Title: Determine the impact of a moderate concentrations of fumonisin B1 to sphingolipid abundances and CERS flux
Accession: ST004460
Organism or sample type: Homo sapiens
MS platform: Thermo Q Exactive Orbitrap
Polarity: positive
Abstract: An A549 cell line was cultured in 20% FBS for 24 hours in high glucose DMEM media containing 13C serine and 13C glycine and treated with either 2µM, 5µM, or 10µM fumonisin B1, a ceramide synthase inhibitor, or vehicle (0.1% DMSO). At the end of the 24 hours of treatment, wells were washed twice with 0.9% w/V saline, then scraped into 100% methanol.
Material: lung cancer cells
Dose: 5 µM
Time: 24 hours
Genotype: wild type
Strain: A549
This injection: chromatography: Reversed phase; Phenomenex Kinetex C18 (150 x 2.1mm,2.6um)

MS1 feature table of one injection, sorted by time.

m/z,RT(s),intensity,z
1567.249,778,1.7e5,-
782.597,778,9.4e5,-
821.734,778,8.8e5,-
634.613,778,5.6e5,1
1635.420,778,4.3e5,1
1232.016,778,3.6e5,2
1060.284,778,3.6e5,1
860.697,778,3.1e5,-
1593.268,778,2.9e5,1
1245.518,778,2.8e5,-
1648.349,778,2.4e5,1
846.705,778,2.1e5,-
426.319,778,1.9e5,-
1606.369,778,1.8e5,-
1626.364,779,1.1e6,1
506.530,779,8.8e5,1
1077.310,779,5.6e5,-
636.620,779,3.6e5,1
792.568,779,2.8e5,-
1569.262,779,2.5e5,-
776.593,779,2.4e5,-
589.519,779,1.8e5,-
1639.356,779,1.4e5,-
853.648,779,1.3e6,1
796.666,779,1.3e6,1
851.641,779,1.1e6,1
1368.384,779,6.2e5,-
1596.280,779,2.5e5,-
1640.863,779,2.0e5,-
1369.386,780,1.0e6,1
834.162,780,1.8e5,-
1242.508,780,1.5e5,2
1233.522,780,3.8e5,2
870.635,780,2.5e5,1
837.172,780,2.1e5,-
1441.324,780,2.0e5,1
1588.281,780,1.5e5,1
1462.301,781,5.8e5,1
1254.277,781,2.9e5,1
666.602,781,2.9e5,-
624.557,781,2.2e5,-
938.661,781,1.5e5,-
591.621,781,1.4e6,1
626.636,781,1.2e6,-
648.618,781,5.3e5,-
918.850,781,3.1e5,-
922.652,781,1.9e5,-
399.251,781,1.7e5,-
725.532,781,1.6e5,-
313.274,782,1.6e6,1
1276.259,782,5.9e5,1
1218.132,782,3.7e5,1
748.576,782,3.3e5,-
579.621,782,2.5e5,-
1404.174,782,1.6e5,1
806.608,782,1.2e6,1
665.598,782,4.3e5,-
601.487,782,2.6e5,-
607.470,782,2.0e5,-
669.546,782,2.0e5,-
603.591,782,1.7e5,-
754.537,782,1.6e5,-
916.680,783,9.4e5,-
854.665,783,7.2e5,1
686.572,783,5.3e5,1
854.729,783,2.1e5,-
809.623,783,1.5e5,-
851.669,783,1.5e5,-
691.527,783,1.4e5,-
800.654,783,1.6e6,1
633.582,783,1.0e6,1
796.584,783,7.8e5,1
893.627,783,3.7e5,1
828.589,783,2.5e5,1
808.777,783,1.6e5,-
569.514,783,1.5e5,-
874.670,784,1.7e5,1
818.565,784,1.5e5,-
692.635,784,4.6e5,-
843.695,784,1.9e5,-
798.589,785,3.2e5,-
895.633,785,3.0e5,1
786.684,785,1.9e5,-
782.285,785,1.7e5,-
579.583,786,5.4e5,1
602.587,786,3.3e5,-
697.590,786,2.0e5,1
905.748,786,1.8e5,-
920.646,786,1.7e5,-
548.504,787,1.3e6,1
830.710,787,3.4e5,1
854.604,787,2.7e5,1
693.638,787,2.6e5,-
475.415,787,1.8e5,-
1132.296,787,1.7e5,1
1130.295,787,1.6e5,-
904.681,787,1.4e5,-
553.460,787,2.1e5,-
725.398,787,1.6e5,-
766.539,787,1.5e5,-
904.746,788,5.0e5,-
974.751,788,2.0e5,-
952.835,788,6.6e5,-
969.732,788,3.9e5,-
930.850,788,3.5e5,1
786.638,788,2.9e5,1
919.717,788,2.1e5,1
1131.296,788,1.8e5,-
794.644,789,3.4e5,1
915.665,789,1.8e5,-
824.605,789,1.6e5,-
801.622,789,1.1e6,-
861.683,789,6.2e5,1
660.602,789,1.9e5,-
678.640,789,1.6e5,-
900.793,790,1.2e6,-
953.838,790,4.3e5,1
595.530,790,3.4e5,1
1212.036,790,3.4e5,1
820.664,790,3.0e5,1
832.623,790,2.0e5,1
828.706,790,1.5e5,-
953.758,791,9.4e5,1
633.486,791,7.4e5,1
903.742,791,7.2e5,-
863.690,791,5.5e5,1
798.684,791,4.6e5,1
822.599,791,4.4e5,1
662.573,791,4.1e5,1
659.598,791,4.0e5,-
872.652,791,3.5e5,1
712.588,791,3.2e5,1
494.530,791,2.6e5,1
780.672,791,2.6e5,1
667.528,791,2.5e5,-
1003.773,791,1.9e5,-
1001.828,791,1.4e5,-
811.668,791,9.8e5,1
646.614,791,7.0e5,1
668.596,791,4.3e5,1
960.803,791,2.2e5,-
336.202,791,1.5e5,-
804.650,791,1.4e5,-
628.603,792,1.0e6,1
738.735,792,2.2e5,1
645.546,792,1.9e5,-
864.646,792,1.7e6,1
802.624,793,1.2e6,-
804.589,793,5.1e5,1
788.654,793,4.1e5,-
880.621,793,2.5e5,-
955.765,793,2.6e5,-
887.790,793,2.4e5,-
826.706,793,1.7e5,-
998.819,794,1.5e6,1
880.680,794,3.2e5,1
961.805,794,1.7e5,-
855.684,794,1.6e6,1
824.619,794,9.7e5,1
901.797,794,2.6e5,-
881.625,794,2.1e5,-
830.665,794,1.9e5,-
839.688,795,1.7e6,1
622.604,795,3.8e5,1
686.572,795,2.6e5,1
683.598,795,2.2e5,-
640.615,795,2.0e5,-
620.597,795,3.4e5,-
809.627,795,1.8e5,-
644.562,795,1.5e5,-
368.321,796,1.9e6,1
676.533,796,9.5e5,1
332.321,797,1.6e6,1
1298.129,797,4.0e5,1
1653.360,797,1.5e5,-
806.703,797,2.4e5,-
1488.246,797,2.3e5,1
1656.378,797,2.3e5,1
1484.329,797,2.2e5,1
649.519,797,2.2e5,-
619.622,797,2.1e5,-
619.560,797,1.9e5,-
630.620,798,8.6e5,1
654.598,798,7.2e5,-
637.571,798,3.0e5,-
732.591,798,2.4e5,1
621.601,798,1.8e5,-
1479.373,798,1.7e5,1
1680.370,798,5.8e5,1
666.641,798,5.0e5,1
659.553,798,3.3e5,-
784.624,798,2.8e5,-
1678.363,798,2.3e5,1
393.195,798,2.0e5,-
908.634,798,1.7e5,1
736.755,799,3.2e5,1
970.736,799,2.7e5,-
621.546,799,1.6e5,-
671.620,799,1.5e5,-
709.614,799,1.5e5,-
643.528,799,1.5e6,1
850.634,799,1.0e6,1
972.803,799,8.0e5,-
849.683,799,6.8e5,-
866.648,799,3.8e5,1
859.718,799,3.2e5,1
910.637,799,1.9e5,-
911.638,799,1.9e5,-
874.622,799,1.7e5,-
391.284,799,1.6e5,-
873.268,799,1.5e5,-
1237.342,800,2.6e5,1
804.650,800,2.1e5,-
741.710,800,2.0e5,-
659.502,800,1.6e5,-
576.507,800,1.6e5,-
693.543,800,1.6e5,-
671.562,800,1.5e5,-
973.806,801,5.9e5,-
645.546,801,5.9e5,1
856.715,801,5.5e5,1
827.675,801,2.6e5,-
872.615,801,1.9e5,1
895.716,801,1.8e5,-
662.573,801,1.6e6,1
667.528,801,8.1e5,1
854.709,801,4.4e5,1
876.690,801,3.0e5,-
878.698,801,2.9e5,1
616.603,801,2.8e5,1
683.502,801,1.5e5,-
627.535,802,3.7e5,1
914.663,802,3.4e5,1
341.305,802,3.1e5,-
565.520,802,4.6e5,1
1442.404,802,4.4e5,1
600.557,802,2.7e5,1
838.705,802,2.6e5,-
942.696,802,1.9e5,1
905.697,802,1.8e5,1
618.610,802,1.8e5,-
371.358,803,2.3e5,-
877.693,803,2.3e5,-
605.512,803,2.1e5,1
844.812,803,9.0e5,-
556.535,804,7.9e5,1
862.732,804,6.4e5,-
1467.393,804,1.7e5,-
1273.164,804,1.6e5,-
845.752,804,1.5e5,-
830.713,804,4.7e5,-
871.813,804,2.7e5,1
648.578,805,9.2e5,-
1665.572,805,1.8e5,1
830.666,805,7.4e5,1
890.662,805,6.3e5,1
780.589,805,6.2e5,1
863.735,805,4.7e5,-
1267.205,805,3.0e5,-
1272.160,805,1.6e5,-
1466.388,805,1.6e5,-
845.814,805,1.6e5,-
802.571,806,2.2e5,1
664.624,806,3.7e5,1
686.606,806,3.0e5,1
820.659,806,1.7e5,1
370.355,807,1.7e6,-
840.796,807,1.1e6,-
646.614,807,9.2e5,1
776.654,807,8.6e5,1
730.650,807,5.8e5,-
1268.209,807,3.0e5,1
649.581,807,2.7e5,-
886.764,807,2.4e5,-
1417.368,807,2.2e5,1
1350.281,807,1.5e5,1
615.581,808,1.3e6,1
310.311,808,3.3e5,-
1503.411,808,2.3e5,-
692.656,808,2.1e5,-
689.592,808,1.6e5,-
1471.344,808,1.5e5,1
717.713,808,2.2e5,-
734.739,808,2.0e5,-
731.653,809,3.6e5,-
887.264,809,1.9e5,2
822.636,809,1.8e5,-
918.696,809,1.3e6,1
979.853,809,5.9e5,1
1752.497,809,2.3e5,1
940.678,809,1.9e5,1
1757.493,809,1.9e5,1
815.638,809,1.8e5,-
808.659,809,1.8e5,-
800.654,810,1.1e6,1
652.652,810,2.3e5,-
885.765,810,1.8e5,2
852.661,810,1.7e5,-
650.647,810,1.6e5,-
794.688,810,1.8e6,1
376.396,810,1.0e6,1
634.641,810,1.0e6,1
772.275,810,5.9e5,1
629.551,810,2.2e5,-
644.626,810,2.1e5,-
1256.190,810,1.8e5,-
652.533,811,1.2e6,1
630.598,811,1.1e6,-
978.850,811,8.4e5,-
632.634,811,8.3e5,1
1025.837,811,4.8e5,1
1460.328,811,4.5e5,1
1455.373,811,3.5e5,1
727.701,811,3.4e5,-
1498.413,811,3.2e5,1
1261.145,811,2.9e5,1
920.865,811,2.0e5,-
331.314,811,1.9e5,-
694.518,811,1.8e5,-
864.687,811,1.7e5,-
824.772,811,1.6e5,-
954.792,811,1.4e5,-
1250.130,811,1.2e6,1
1245.174,811,5.5e5,1
635.553,811,5.2e5,-
626.573,811,4.7e5,1
854.808,811,4.1e5,-
1300.145,811,3.7e5,1
343.315,811,2.7e5,-
643.604,811,1.7e5,-
916.835,811,1.5e5,1
614.577,812,8.5e5,-
595.560,812,7.7e5,-
394.337,812,6.8e5,1
591.535,812,4.2e5,1
760.623,812,3.1e5,1
685.568,812,2.3e5,-
718.562,812,2.1e5,-
1009.899,812,2.0e5,-
1506.397,812,1.6e5,-
825.681,812,1.6e5,-
1028.866,812,1.5e5,1
786.629,812,1.5e5,-
646.582,812,1.7e6,1
1024.834,812,6.7e5,-
850.633,812,1.5e5,-
856.680,813,1.1e6,1
803.700,813,6.5e5,1
702.549,813,6.4e5,1
680.613,813,4.4e5,-
857.757,813,3.4e5,-
862.702,813,2.9e5,-
860.696,813,2.1e5,1
669.543,813,1.5e5,-
805.708,813,1.1e6,1
840.720,813,5.4e5,-
916.678,813,3.9e5,-
827.672,813,3.1e5,-
838.713,813,2.5e5,-
1008.895,813,2.4e5,-
663.587,813,1.9e5,-
647.670,814,7.4e5,1
784.622,814,7.2e5,1
824.651,814,5.4e5,-
664.697,814,4.8e5,1
822.709,814,2.3e5,1
1204.315,814,2.1e5,1
645.655,814,2.1e5,-
684.650,814,1.8e5,-
855.816,814,1.7e5,-
530.528,814,1.6e5,-
1451.256,815,2.9e5,1
840.190,815,2.9e5,-
874.669,815,2.4e5,1
878.661,815,1.9e5,-
1277.518,815,1.9e5,-
899.646,815,1.8e5,-
550.629,815,1.5e5,-
962.904,815,1.4e5,-
845.711,815,3.3e5,1
877.796,815,2.5e5,-
917.681,815,2.3e5,-
1503.274,815,2.0e5,1
1235.543,815,1.8e5,2
794.573,815,1.7e5,-
1246.033,816,3.0e5,2
1630.394,816,3.0e5,1
924.668,816,3.0e5,-
714.604,816,2.8e5,1
831.723,816,2.6e5,-
836.178,816,1.9e5,-
724.609,816,1.9e5,-
828.195,816,1.9e5,-
344.225,816,1.8e5,-
1656.391,816,1.7e5,1
1237.550,816,1.6e5,-
853.656,816,1.1e6,1
1632.401,816,7.5e5,1
895.642,816,5.1e5,1
839.187,816,4.3e5,-
